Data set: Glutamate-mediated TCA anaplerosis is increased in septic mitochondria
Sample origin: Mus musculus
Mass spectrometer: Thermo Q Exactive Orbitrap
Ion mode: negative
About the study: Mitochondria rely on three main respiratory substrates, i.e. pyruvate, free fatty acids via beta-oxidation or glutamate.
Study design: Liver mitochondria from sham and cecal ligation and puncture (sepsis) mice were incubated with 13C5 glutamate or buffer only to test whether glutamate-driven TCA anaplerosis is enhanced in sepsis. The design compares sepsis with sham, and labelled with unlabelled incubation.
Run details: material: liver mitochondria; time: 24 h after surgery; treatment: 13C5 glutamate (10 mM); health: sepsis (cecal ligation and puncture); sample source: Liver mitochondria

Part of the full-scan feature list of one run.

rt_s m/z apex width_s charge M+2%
823 247.058 5.5e5 13 - -
823 245.151 5.0e5 14 1 -
823 114.056 3.7e5 8 - -
823 229.047 3.3e5 6 - -
823 783.264 2.6e5 16 - -
824 291.157 1.0e6 14 - -
824 477.105 7.4e5 14 - -
824 99.009 3.0e5 3 - -
824 145.075 2.5e5 10 - -
824 401.107 2.5e5 5 - -
824 122.025 1.1e6 16 - -
824 89.025 1.0e6 7 - -
824 280.106 4.4e5 14 - -
825 96.960 1.4e6 3 - -
825 243.063 1.3e6 4 1 -
825 94.030 1.1e6 5 - -
825 379.117 6.8e5 14 - -
825 379.110 3.6e5 12 - -
826 275.089 3.7e6 11 1 1
826 379.160 6.5e5 3 - -
826 380.150 3.6e5 10 - -
826 376.993 3.6e5 10 - -
826 381.299 3.4e5 10 - -
826 113.036 2.9e5 13 - -
826 119.035 2.5e5 6 - -
826 313.139 3.5e5 22 - -
826 401.107 2.3e5 2 - -
827 88.049 1.0e6 33 - -
827 402.116 2.9e5 9 - -
828 89.025 1.0e6 2 - -
828 357.128 2.5e5 16 - -
829 101.025 8.6e5 3 - -
830 499.086 3.9e5 21 - -
830 119.035 2.8e5 4 - -
830 201.026 5.8e5 6 - -
830 825.222 4.9e5 8 1 -
831 283.055 3.3e5 8 - -
831 401.130 2.9e5 9 - -
831 423.101 3.8e6 19 1 2
832 214.182 2.8e6 11 - -
832 121.030 1.2e6 138 - -
832 117.056 7.2e5 50 1 -
832 135.012 5.2e5 9 - -
832 119.035 3.9e5 6 - -
832 151.063 3.7e5 8 - -
833 122.025 1.2e6 242 - -
833 445.083 5.9e5 18 - -
833 99.009 3.2e5 232 - -
833 143.072 2.9e5 247 - -
833 164.889 2.8e5 24 - -
833 341.110 2.4e5 84 - -
834 112.986 1.7e6 18 - -
834 75.009 1.2e6 222 - -
834 114.093 2.4e5 32 - -
835 169.049 5.6e5 57 - -
835 116.929 4.9e5 246 - -
835 127.040 2.7e5 21 - -
835 191.058 2.8e5 4 - -
836 214.182 2.8e6 15 - -
836 423.163 3.6e5 11 1 -
838 114.056 2.8e5 238 - -
839 521.069 3.0e5 19 - -
840 151.063 3.6e5 8 - -
840 379.147 3.1e5 6 1 -
840 330.168 3.0e5 11 1 -
840 217.004 1.5e6 21 - -
840 161.082 3.2e5 16 - -
840 819.205 2.6e5 13 1 -
841 439.066 1.2e6 12 1 -
841 117.020 5.5e5 64 - -
841 148.044 2.2e5 10 - -
842 228.197 1.1e6 38 - -
842 142.051 3.6e5 14 - -
842 379.127 2.5e5 4 - -
843 272.058 3.3e5 9 - -
844 189.009 2.3e5 19 - -
845 151.063 3.2e5 5 - -
845 437.188 2.5e5 17 1 -
846 133.014 3.4e6 3 - -
846 145.087 1.7e6 28 1 -
846 344.184 4.9e5 11 1 -
846 139.007 3.3e5 12 - -
847 96.960 3.6e6 5 - -
847 119.035 2.9e5 11 - -
849 151.063 3.5e5 7 - -
849 227.091 2.2e5 27 - -
850 433.057 1.2e6 12 1 -
850 432.060 4.7e5 11 - -
851 137.028 2.5e6 11 - -
851 115.004 4.5e5 12 - -
852 129.020 2.7e6 4 - -
853 185.044 8.3e5 186 1 -
853 131.035 5.8e5 30 - -
854 129.020 3.5e6 3 1 -
854 85.030 1.4e6 8 1 -
856 96.960 4.0e6 4 - -
856 223.021 1.5e6 196 - -
856 330.204 3.4e5 13 1 -
857 99.007 4.0e5 173 - -
857 96.960 4.6e6 3 - -
